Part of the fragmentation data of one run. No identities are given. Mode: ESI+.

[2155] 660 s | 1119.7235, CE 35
501.613  19
1011.139  30
1061.777  35
1071.192  100
1087.564  83

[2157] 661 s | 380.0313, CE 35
311.957  100

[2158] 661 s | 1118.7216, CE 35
1100.468  100

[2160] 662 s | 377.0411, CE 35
307.930  29
308.965  100

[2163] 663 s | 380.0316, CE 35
311.936  100

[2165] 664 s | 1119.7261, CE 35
409.967  77
987.981  23
1074.297  100

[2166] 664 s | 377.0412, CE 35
308.002  30
308.983  100

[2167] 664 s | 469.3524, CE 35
301.191  6
339.968  17
358.251  6
371.247  6
422.882  14
425.751  7
436.475  13
450.996  100
452.348  6
454.807  7

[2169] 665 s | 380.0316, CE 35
311.914  100

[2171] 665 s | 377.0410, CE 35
308.042  37
308.993  100

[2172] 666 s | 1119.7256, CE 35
1078.597  100
1091.823  87

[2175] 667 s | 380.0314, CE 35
311.890  100

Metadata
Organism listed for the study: Brassica oleracea var. capitata
MS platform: LTQ-FT (Thermo Fisher Scientific)
This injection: tissue: leaf; cultivar: Hatukoi; organism: Brassica oleracea var. capitata
Study: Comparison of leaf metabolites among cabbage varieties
